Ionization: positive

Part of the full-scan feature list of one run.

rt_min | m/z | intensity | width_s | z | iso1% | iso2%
16.18 | 336.323 | 1.3e2 | 3 | - | - | -
16.18 | 622.616 | 1.1e2 | 4 | - | - | -
16.18 | 602.560 | 9.0e1 | 26 | - | - | -
16.18 | 548.512 | 8.3e1 | 8 | - | - | -
16.18 | 567.559 | 7.9e1 | 8 | - | - | -
16.19 | 576.544 | 1.1e2 | 4 | - | - | -
16.20 | 616.567 | 7.7e1 | 4 | - | - | -
16.21 | 658.613 | 7.4e1 | 3 | 1 | 58 | -
16.22 | 660.629 | 8.4e1 | 12 | - | - | -
16.23 | 596.596 | 9.2e1 | 5 | - | - | -
16.23 | 576.536 | 9.0e1 | 3 | - | - | -
16.24 | 622.624 | 1.0e2 | 5 | - | - | -
16.25 | 646.618 | 9.1e1 | 29 | 1 | 59 | -
16.26 | 582.587 | 1.1e2 | 29 | - | - | -
16.26 | 574.525 | 7.7e1 | 31 | - | - | -
16.26 | 652.651 | 7.5e1 | 7 | - | - | -
16.27 | 674.637 | 7.6e1 | 5 | - | - | -
16.28 | 618.589 | 1.2e2 | 49 | - | - | -
16.28 | 562.526 | 9.8e1 | 15 | - | - | -
16.29 | 606.588 | 1.4e2 | 33 | - | - | -
16.29 | 590.553 | 1.2e2 | 12 | - | - | -
16.29 | 620.606 | 1.3e2 | 48 | - | - | -
16.29 | 616.578 | 8.0e1 | 7 | - | - | -
16.31 | 576.542 | 1.0e2 | 28 | - | - | -
16.31 | 548.512 | 9.0e1 | 19 | - | - | -
16.32 | 608.610 | 1.2e2 | 7 | - | - | -
16.34 | 550.526 | 1.0e2 | 29 | - | - | -
16.35 | 540.535 | 8.2e1 | 5 | - | - | -
16.35 | 607.587 | 8.1e1 | 13 | - | - | -
16.35 | 588.546 | 7.9e1 | 7 | - | - | -
16.36 | 144.982 | 9.0e1 | 86 | - | - | -
16.37 | 592.574 | 1.3e2 | 18 | 1 | 54 | -
16.37 | 596.603 | 1.0e2 | 7 | - | - | -
16.37 | 636.632 | 1.0e2 | 36 | - | - | -
16.37 | 406.331 | 9.2e1 | 3 | - | - | -
16.37 | 624.632 | 9.0e1 | 3 | - | - | -
16.37 | 540.542 | 8.1e1 | 18 | - | - | -
16.38 | 582.591 | 1.1e2 | 18 | - | - | -
16.38 | 662.641 | 8.5e1 | 4 | - | - | -
16.39 | 604.572 | 1.1e2 | 3 | - | - | -
16.40 | 622.622 | 9.6e1 | 3 | - | - | -
16.40 | 578.554 | 1.2e2 | 5 | - | - | -
16.40 | 554.551 | 9.7e1 | 4 | - | - | -
16.40 | 524.511 | 8.9e1 | 30 | - | - | -
16.41 | 648.632 | 9.1e1 | 24 | - | - | -
16.41 | 660.634 | 8.5e1 | 11 | - | - | -
16.41 | 633.609 | 8.0e1 | 11 | - | - | -
16.41 | 644.599 | 7.7e1 | 18 | - | - | -
16.41 | 621.603 | 7.5e1 | 9 | - | - | -
16.42 | 634.623 | 1.1e2 | 4 | - | - | -
16.42 | 622.612 | 9.7e1 | 3 | - | - | -
16.43 | 650.655 | 7.7e1 | 3 | - | - | -
16.44 | 554.557 | 9.0e1 | 6 | - | - | -
16.47 | 226.951 | 1.2e2 | 19 | - | - | -
16.47 | 604.572 | 1.1e2 | 11 | - | - | -
16.47 | 638.645 | 8.8e1 | 9 | - | - | -
16.47 | 619.586 | 7.8e1 | 22 | - | - | -
16.49 | 616.571 | 9.4e1 | 15 | - | - | -
16.51 | 397.325 | 8.6e1 | 5 | - | - | -
16.51 | 536.514 | 8.1e1 | 4 | - | - | -
16.51 | 624.638 | 7.5e1 | 7 | - | - | -
16.53 | 607.578 | 7.7e1 | 6 | - | - | -
16.54 | 622.618 | 1.1e2 | 15 | - | - | -
16.54 | 562.523 | 9.0e1 | 7 | - | - | -
16.56 | 588.535 | 7.6e1 | 23 | - | - | -
16.57 | 632.602 | 1.0e2 | 12 | - | - | -
16.57 | 646.618 | 1.0e2 | 20 | - | - | -
16.57 | 650.645 | 8.2e1 | 9 | - | - | -
16.57 | 588.546 | 7.4e1 | 6 | - | - | -
16.57 | 578.552 | 1.1e2 | 4 | - | - | -
16.57 | 605.565 | 7.9e1 | 19 | - | - | -
16.58 | 568.573 | 9.6e1 | 2 | - | - | -
16.59 | 101.070 | 1.7e2 | 94 | - | - | -
16.60 | 608.602 | 1.4e2 | 35 | - | - | -
16.64 | 568.565 | 9.9e1 | 6 | - | - | -
16.64 | 430.915 | 8.0e1 | 10 | - | - | -
16.65 | 596.600 | 9.5e1 | 5 | - | - | -
16.66 | 610.623 | 7.6e1 | 3 | - | - | -
16.67 | 562.529 | 9.0e1 | 3 | - | - | -
16.67 | 630.586 | 8.1e1 | 37 | - | - | -
16.68 | 413.257 | 1.6e3 | 3 | - | - | -
16.68 | 414.268 | 4.7e2 | 5 | 1 | 22 | -
16.68 | 391.280 | 4.1e2 | 4 | 1 | 30 | -
16.68 | 803.533 | 2.5e2 | 3 | 1 | 54 | -
16.68 | 149.023 | 1.2e2 | 4 | - | - | -
16.68 | 564.545 | 9.7e1 | 5 | - | - | -
16.68 | 576.546 | 8.0e1 | 5 | - | - | -
16.70 | 393.292 | 4.8e2 | 4 | 1 | 27 | -
16.70 | 562.520 | 7.9e1 | 4 | - | - | -
16.71 | 632.595 | 9.4e1 | 4 | - | - | -
16.71 | 638.640 | 8.5e1 | 5 | - | - | -
16.71 | 674.647 | 7.8e1 | 16 | - | - | -
16.72 | 648.636 | 9.7e1 | 19 | - | - | -
16.72 | 616.566 | 8.1e1 | 9 | - | - | -
16.73 | 594.583 | 1.1e2 | 3 | - | - | -
16.73 | 602.558 | 9.0e1 | 11 | - | - | -
16.73 | 624.629 | 8.7e1 | 13 | - | - | -
16.73 | 619.586 | 7.6e1 | 17 | - | - | -
16.74 | 658.611 | 8.0e1 | 17 | - | - | -
16.75 | 576.534 | 9.6e1 | 4 | - | - | -
16.75 | 524.511 | 7.5e1 | 18 | - | - | -
16.75 | 630.577 | 7.4e1 | 4 | - | - | -
16.76 | 632.606 | 9.7e1 | 8 | - | - | -
16.76 | 554.558 | 8.6e1 | 18 | - | - | -
16.77 | 618.585 | 1.0e2 | 16 | - | - | -
16.77 | 660.632 | 8.8e1 | 12 | - | - | -
16.77 | 562.528 | 8.0e1 | 5 | - | - | -
16.80 | 550.521 | 9.8e1 | 6 | - | - | -
16.80 | 576.544 | 7.8e1 | 5 | - | - | -
16.82 | 596.604 | 1.1e2 | 6 | - | - | -
16.82 | 582.583 | 9.5e1 | 16 | - | - | -
16.83 | 644.603 | 8.5e1 | 13 | - | - | -
16.83 | 607.588 | 7.7e1 | 22 | - | - | -
16.84 | 608.605 | 1.2e2 | 5 | - | - | -
16.84 | 568.568 | 9.6e1 | 6 | - | - | -
16.85 | 621.602 | 8.3e1 | 31 | - | - | -
16.85 | 624.617 | 8.3e1 | 5 | - | - | -
16.86 | 596.596 | 1.1e2 | 5 | - | - | -
16.87 | 624.632 | 8.5e1 | 8 | 1 | 48 | -
16.89 | 393.294 | 3.2e2 | 5 | - | - | -
16.90 | 652.652 | 7.8e1 | 10 | - | - | -
16.91 | 562.521 | 8.0e1 | 9 | - | - | -
16.91 | 602.552 | 7.7e1 | 13 | - | - | -
16.93 | 676.666 | 7.5e1 | 13 | - | - | -
16.95 | 594.584 | 1.3e2 | 10 | - | - | -
16.95 | 595.583 | 8.2e1 | 5 | - | - | -
16.97 | 554.553 | 8.8e1 | 7 | - | - | -
17.00 | 228.195 | 1.4e2 | 4 | - | - | -
17.00 | 266.172 | 1.0e2 | 4 | - | - | -
17.00 | 338.863 | 3.3e2 | 3 | - | - | -
17.00 | 675.661 | 3.0e2 | 3 | - | - | -
17.00 | 321.312 | 2.8e2 | 4 | 1 | 23 | -
17.00 | 340.350 | 2.2e2 | 5 | - | - | -
17.00 | 676.670 | 2.1e2 | 3 | 1 | 33 | -
17.00 | 360.324 | 1.0e2 | 4 | - | - | -
17.01 | 339.332 | 1.7e3 | 2 | - | - | -
17.01 | 250.173 | 5.8e2 | 3 | - | - | -
17.01 | 338.777 | 4.2e2 | 3 | - | - | -
17.01 | 251.182 | 9.8e1 | 4 | - | - | -
17.02 | 312.324 | 1.3e2 | 5 | - | - | -
17.02 | 406.327 | 9.1e1 | 9 | - | - | -
17.05 | 582.582 | 1.1e2 | 5 | - | - | -
17.05 | 562.532 | 1.0e2 | 9 | - | - | -
17.05 | 635.619 | 8.9e1 | 15 | - | - | -
17.05 | 522.495 | 8.4e1 | 4 | - | - | -
17.06 | 594.591 | 1.6e2 | 8 | - | - | -
17.06 | 115.085 | 9.9e1 | 41 | - | - | -
17.06 | 588.539 | 9.5e1 | 28 | - | - | -
17.06 | 690.679 | 8.2e1 | 8 | - | - | -
17.06 | 526.524 | 7.4e1 | 6 | - | - | -
17.06 | 602.548 | 1.1e2 | 4 | - | - | -
17.07 | 564.542 | 1.4e2 | 37 | - | - | -
17.07 | 413.269 | 1.1e2 | 6 | - | - | -
17.07 | 621.596 | 1.0e2 | 6 | - | - | -
17.08 | 552.542 | 1.3e2 | 47 | - | - | -
17.08 | 664.657 | 1.1e2 | 15 | - | - | -
17.08 | 538.528 | 1.1e2 | 21 | - | - | -
17.08 | 674.646 | 1.1e2 | 17 | - | - | -
17.08 | 607.585 | 1.0e2 | 15 | - | - | -
17.08 | 609.600 | 8.9e1 | 12 | - | - | -
17.08 | 589.535 | 7.6e1 | 19 | - | - | -
17.09 | 604.571 | 1.4e2 | 34 | - | - | -
17.09 | 590.555 | 1.3e2 | 33 | - | - | -
17.09 | 593.568 | 1.1e2 | 28 | - | - | -
17.09 | 536.510 | 1.0e2 | 18 | - | - | -
17.09 | 633.596 | 9.1e1 | 8 | - | - | -
17.09 | 692.690 | 8.3e1 | 4 | - | - | -
17.09 | 603.556 | 7.9e1 | 15 | - | - | -
17.09 | 614.556 | 7.5e1 | 10 | - | - | -
17.10 | 578.557 | 1.7e2 | 72 | - | - | -
17.10 | 580.575 | 1.5e2 | 7 | 1 | 57 | -
17.10 | 632.603 | 1.4e2 | 19 | - | - | -
17.10 | 648.631 | 1.3e2 | 22 | - | - | -
17.10 | 637.636 | 8.9e1 | 4 | - | - | -
17.11 | 582.587 | 1.4e2 | 17 | - | - | -
17.11 | 550.527 | 1.2e2 | 23 | - | - | -
17.11 | 534.494 | 8.4e1 | 22 | - | - | -
17.11 | 645.595 | 8.1e1 | 14 | - | - | -
17.11 | 592.571 | 1.6e2 | 55 | - | - | -
17.11 | 562.524 | 1.2e2 | 18 | - | - | -
17.11 | 666.662 | 9.8e1 | 11 | - | - | -
17.11 | 553.538 | 7.8e1 | 7 | - | - | -
17.12 | 658.613 | 1.0e2 | 16 | - | - | -
17.12 | 676.657 | 1.0e2 | 6 | - | - | -
17.12 | 649.625 | 9.1e1 | 8 | - | - | -
17.13 | 362.924 | 1.0e2 | 9 | - | - | -
17.13 | 656.607 | 8.3e1 | 3 | - | - | -
17.13 | 642.590 | 8.2e1 | 11 | - | - | -
17.13 | 567.565 | 8.1e1 | 3 | - | - | -
17.13 | 560.508 | 7.7e1 | 16 | - | - | -
17.14 | 646.617 | 1.3e2 | 25 | - | - | -
17.14 | 651.638 | 9.0e1 | 5 | - | - | -
17.14 | 577.546 | 7.6e1 | 6 | - | - | -
17.15 | 564.536 | 1.4e2 | 7 | - | - | -
17.15 | 574.524 | 9.3e1 | 42 | - | - | -
17.16 | 226.950 | 2.4e2 | 17 | - | - | -
17.16 | 595.588 | 1.0e2 | 13 | - | - | -
17.16 | 659.605 | 7.5e1 | 4 | - | - | -
17.17 | 596.595 | 1.4e2 | 7 | 1 | 46 | -
17.17 | 662.644 | 1.4e2 | 52 | 1 | 53 | -
17.17 | 554.558 | 1.1e2 | 12 | - | - | -
17.17 | 688.656 | 1.1e2 | 8 | - | - | -
17.17 | 605.570 | 9.5e1 | 49 | - | - | -
17.17 | 637.630 | 8.9e1 | 7 | - | - | -
17.17 | 579.552 | 8.4e1 | 15 | - | - | -
17.17 | 606.586 | 1.8e2 | 62 | - | - | -
17.17 | 582.583 | 1.2e2 | 3 | - | - | -
17.17 | 522.499 | 7.9e1 | 4 | - | - | -
17.18 | 652.661 | 9.9e1 | 23 | - | - | -
17.18 | 534.488 | 7.8e1 | 4 | - | - | -
17.19 | 568.571 | 1.4e2 | 24 | - | - | -
17.19 | 631.579 | 9.0e1 | 23 | - | - | -
17.19 | 649.637 | 8.7e1 | 5 | - | - | -
17.19 | 591.557 | 7.7e1 | 3 | - | - | -
17.20 | 742.483 | 5.8e2 | 7 | 1 | 53 | 17
17.20 | 624.631 | 1.2e2 | 5 | - | - | -
17.20 | 680.479 | 1.1e2 | 6 | - | - | -
17.20 | 647.611 | 9.0e1 | 5 | - | - | -
17.20 | 777.529 | 7.7e1 | 5 | - | - | -
17.20 | 710.510 | 7.5e1 | 7 | - | - | -
17.21 | 685.426 | 1.5e3 | 6 | 1 | 43 | -
17.21 | 694.488 | 5.6e2 | 7 | 1 | 49 | 12
17.21 | 763.508 | 5.0e2 | 6 | - | - | -
17.21 | 708.503 | 4.8e2 | 6 | - | - | -
17.21 | 663.446 | 4.4e2 | 6 | 1 | 41 | -
17.21 | 750.514 | 2.4e2 | 7 | 1 | 58 | -
17.21 | 524.507 | 9.9e1 | 18 | - | - | -
17.21 | 621.596 | 8.9e1 | 4 | - | - | -
17.22 | 742.487 | 5.6e2 | 7 | 1 | 55 | 17
17.22 | 764.520 | 5.1e2 | 6 | 1 | 35 | -
17.22 | 594.585 | 1.7e2 | 28 | - | - | -
17.22 | 646.620 | 1.3e2 | 10 | - | - | -
17.22 | 265.961 | 9.7e1 | 5 | - | - | -
17.22 | 536.514 | 8.3e1 | 4 | - | - | -
17.22 | 736.535 | 7.9e1 | 4 | - | - | -
17.22 | 590.562 | 1.3e2 | 6 | - | - | -
17.22 | 638.642 | 1.1e2 | 31 | - | - | -
17.22 | 595.596 | 9.8e1 | 4 | - | - | -
17.22 | 565.535 | 8.9e1 | 22 | - | - | -
17.22 | 534.494 | 8.4e1 | 25 | - | - | -
17.23 | 582.589 | 1.2e2 | 6 | 1 | 49 | -
17.23 | 576.539 | 1.2e2 | 27 | - | - | -
17.23 | 623.614 | 9.1e1 | 19 | - | - | -
17.24 | 577.536 | 8.5e1 | 7 | - | - | -
17.25 | 596.593 | 1.3e2 | 4 | - | - | -
17.25 | 672.624 | 9.2e1 | 18 | - | - | -
17.25 | 614.546 | 9.2e1 | 11 | - | - | -
17.25 | 399.312 | 9.1e1 | 10 | - | - | -
17.25 | 443.330 | 8.6e1 | 27 | - | - | -
17.26 | 430.910 | 1.4e2 | 19 | - | - | -
17.26 | 522.491 | 8.5e1 | 9 | - | - | -
17.27 | 566.555 | 1.5e2 | 19 | - | - | -
17.27 | 619.585 | 1.0e2 | 35 | - | - | -
17.27 | 652.646 | 1.0e2 | 9 | - | - | -
17.27 | 656.599 | 8.3e1 | 9 | - | - | -
17.28 | 550.522 | 1.2e2 | 6 | - | - | -
17.28 | 651.646 | 7.8e1 | 6 | - | - | -
17.28 | 684.629 | 7.6e1 | 22 | - | - | -
17.28 | 648.629 | 1.4e2 | 18 | - | - | -
17.28 | 538.526 | 1.2e2 | 39 | - | - | -
17.28 | 633.594 | 1.0e2 | 9 | - | - | -
17.29 | 596.600 | 1.5e2 | 9 | - | - | -
17.29 | 607.582 | 1.1e2 | 5 | - | - | -
17.29 | 487.355 | 7.6e1 | 5 | - | - | -
17.29 | 563.523 | 7.5e1 | 7 | - | - | -
17.30 | 632.599 | 1.4e2 | 23 | - | - | -
17.30 | 660.629 | 1.2e2 | 31 | - | - | -
17.31 | 624.618 | 1.4e2 | 10 | - | - | -
17.31 | 650.645 | 1.4e2 | 43 | - | - | -
17.31 | 581.562 | 8.9e1 | 8 | - | - | -
17.31 | 566.879 | 8.4e1 | 21 | - | - | -
17.32 | 421.325 | 2.5e2 | 12 | 1 | 32 | -
17.32 | 593.569 | 1.1e2 | 22 | - | - | -
17.32 | 602.556 | 1.1e2 | 15 | - | - | -
17.32 | 661.623 | 7.7e1 | 6 | - | - | -
17.33 | 622.616 | 1.6e2 | 27 | - | - | -
17.33 | 604.569 | 1.4e2 | 10 | - | - | -
17.33 | 635.621 | 9.4e1 | 5 | - | - | -
17.33 | 637.634 | 9.1e1 | 30 | - | - | -
17.33 | 591.557 | 8.8e1 | 4 | - | - | -
17.33 | 658.619 | 1.0e2 | 10 | - | - | -
17.33 | 591.547 | 9.0e1 | 14 | - | - | -
17.33 | 647.611 | 8.3e1 | 3 | - | - | -
17.34 | 690.672 | 9.8e1 | 16 | - | - | -
17.35 | 540.539 | 1.1e2 | 40 | - | - | -
17.35 | 553.542 | 8.1e1 | 13 | - | - | -
17.35 | 670.611 | 7.4e1 | 18 | - | - | -
17.36 | 609.601 | 1.1e2 | 28 | - | - | -
17.36 | 628.569 | 8.8e1 | 23 | - | - | -
17.36 | 661.632 | 8.5e1 | 15 | - | - | -
17.36 | 663.640 | 7.9e1 | 3 | - | - | -
17.38 | 526.524 | 9.5e1 | 33 | - | - | -
17.38 | 524.512 | 9.4e1 | 35 | - | - | -
17.38 | 679.662 | 7.7e1 | 8 | - | - | -
17.39 | 610.613 | 1.4e2 | 21 | - | - | -
17.39 | 588.539 | 1.0e2 | 22 | - | - | -
17.39 | 674.636 | 9.9e1 | 7 | - | - | -
17.39 | 635.616 | 9.8e1 | 5 | - | - | -
17.39 | 550.527 | 1.2e2 | 33 | - | - | -
17.39 | 614.560 | 7.5e1 | 3 | - | - | -
17.39 | 706.682 | 7.5e1 | 7 | - | - | -
17.40 | 552.539 | 1.4e2 | 30 | - | - | -
17.40 | 602.547 | 1.2e2 | 6 | - | - | -
17.40 | 265.961 | 1.2e2 | 77 | - | - | -
17.40 | 663.650 | 7.8e1 | 3 | - | - | -
17.41 | 608.601 | 1.8e2 | 38 | - | - | -
17.41 | 595.586 | 9.2e1 | 15 | - | - | -
17.42 | 566.557 | 1.5e2 | 10 | 1 | 52 | -
17.42 | 580.572 | 1.5e2 | 24 | - | - | -
17.42 | 576.535 | 1.2e2 | 5 | - | - | -
17.43 | 618.585 | 1.7e2 | 57 | - | - | -
17.43 | 621.599 | 1.1e2 | 39 | - | - | -
17.43 | 633.603 | 1.1e2 | 9 | - | - | -
17.43 | 581.570 | 9.1e1 | 20 | - | - | -
17.43 | 510.494 | 8.5e1 | 20 | - | - | -
17.43 | 659.611 | 8.2e1 | 14 | - | - | -
17.43 | 645.594 | 7.8e1 | 7 | - | - | -
17.44 | 646.615 | 1.3e2 | 27 | - | - | -
17.44 | 362.926 | 9.8e1 | 21 | - | - | -
17.44 | 702.671 | 9.4e1 | 21 | - | - | -
17.44 | 672.636 | 8.7e1 | 5 | - | - | -
17.44 | 603.549 | 8.2e1 | 12 | - | - | -
17.44 | 657.601 | 7.9e1 | 5 | - | - | -
17.44 | 690.682 | 7.8e1 | 3 | - | - | -
17.44 | 536.510 | 1.0e2 | 9 | - | - | -
17.44 | 602.557 | 1.0e2 | 7 | - | - | -
17.44 | 508.482 | 7.4e1 | 8 | - | - | -
17.45 | 637.624 | 9.4e1 | 5 | - | - | -
17.45 | 663.637 | 7.9e1 | 3 | - | - | -
17.46 | 580.567 | 1.5e2 | 5 | - | - | -
17.46 | 562.529 | 1.2e2 | 10 | - | - | -
17.47 | 596.597 | 1.3e2 | 11 | - | - | -
17.47 | 631.571 | 8.3e1 | 6 | - | - | -
17.48 | 604.567 | 1.5e2 | 21 | - | - | -
17.48 | 678.671 | 1.0e2 | 20 | - | - | -
17.48 | 522.499 | 9.0e1 | 13 | - | - | -
17.48 | 642.571 | 7.8e1 | 6 | - | - | -
17.49 | 624.630 | 1.2e2 | 16 | - | - | -
17.49 | 651.640 | 9.1e1 | 17 | - | - | -
17.49 | 672.624 | 8.9e1 | 2 | - | - | -
17.49 | 656.597 | 8.0e1 | 13 | - | - | -
17.50 | 634.616 | 1.6e2 | 70 | - | - | -
17.50 | 590.551 | 1.4e2 | 19 | - | - | -
17.50 | 576.541 | 1.3e2 | 28 | - | - | -
17.50 | 607.590 | 1.1e2 | 20 | - | - | -
17.50 | 115.085 | 9.4e1 | 12 | - | - | -
17.50 | 589.537 | 8.7e1 | 8 | - | - | -
17.50 | 590.556 | 1.5e2 | 24 | - | - | -
17.50 | 664.654 | 1.1e2 | 15 | - | - | -
17.50 | 548.504 | 9.1e1 | 5 | - | - | -
17.50 | 647.619 | 8.5e1 | 14 | - | - | -
17.51 | 636.629 | 1.5e2 | 60 | - | - | -
17.51 | 566.553 | 1.4e2 | 6 | - | - | -
17.51 | 554.551 | 1.3e2 | 26 | - | - | -
17.51 | 649.631 | 1.0e2 | 5 | - | - | -
17.51 | 565.543 | 8.5e1 | 22 | - | - | -
17.51 | 574.530 | 8.3e1 | 5 | - | - | -
17.51 | 560.508 | 8.0e1 | 14 | - | - | -
17.52 | 548.510 | 1.0e2 | 29 | - | - | -
17.52 | 692.695 | 8.7e1 | 5 | - | - | -
17.53 | 620.602 | 1.7e2 | 53 | - | - | -
17.53 | 580.565 | 1.4e2 | 8 | - | - | -
17.53 | 632.594 | 1.4e2 | 4 | - | - | -
17.53 | 582.585 | 1.4e2 | 31 | - | - | -
17.53 | 686.650 | 8.5e1 | 10 | - | - | -
17.53 | 642.584 | 8.3e1 | 32 | - | - | -
17.53 | 634.875 | 7.5e1 | 25 | - | - | -
17.54 | 608.600 | 1.6e2 | 19 | - | - | -
17.54 | 652.661 | 1.0e2 | 8 | - | - | -
17.54 | 623.618 | 9.6e1 | 13 | - | - | -
17.54 | 658.612 | 9.5e1 | 9 | - | - | -
17.54 | 551.522 | 7.5e1 | 7 | - | - | -
17.55 | 578.550 | 1.4e2 | 6 | - | - | -
17.55 | 644.598 | 1.3e2 | 56 | - | - | -
17.55 | 630.583 | 1.2e2 | 57 | - | - | -
17.55 | 562.524 | 1.1e2 | 17 | - | - | -
17.55 | 616.568 | 1.1e2 | 35 | - | - | -
17.55 | 607.576 | 9.5e1 | 4 | - | - | -
17.55 | 647.610 | 9.1e1 | 9 | - | - | -
17.55 | 670.620 | 7.6e1 | 24 | - | - | -
17.55 | 602.551 | 1.1e2 | 20 | - | - | -
17.55 | 638.642 | 1.1e2 | 18 | - | - | -
17.55 | 554.559 | 1.0e2 | 14 | - | - | -
17.55 | 579.554 | 9.2e1 | 19 | - | - | -
17.55 | 663.643 | 8.2e1 | 21 | - | - | -
17.56 | 632.604 | 1.3e2 | 5 | - | - | -
17.56 | 662.649 | 1.1e2 | 7 | - | - | -
17.56 | 666.674 | 9.4e1 | 6 | - | - | -
17.56 | 574.518 | 8.5e1 | 8 | - | - | -
17.57 | 645.589 | 7.8e1 | 3 | - | - | -
17.58 | 563.516 | 7.9e1 | 4 | - | - | -
17.59 | 618.579 | 1.3e2 | 14 | - | - | -
17.59 | 578.557 | 1.2e2 | 5 | - | - | -
17.59 | 609.592 | 8.3e1 | 3 | - | - | -
17.59 | 603.554 | 7.4e1 | 7 | - | - | -
17.60 | 704.680 | 8.1e1 | 12 | - | - | -
17.61 | 171.184 | 1.0e2 | 4 | - | - | -
17.61 | 734.761 | 8.1e1 | 5 | - | - | -
17.61 | 102.128 | 7.8e1 | 5 | - | - | -
17.65 | 770.840 | 1.8e2 | 10 | - | - | -
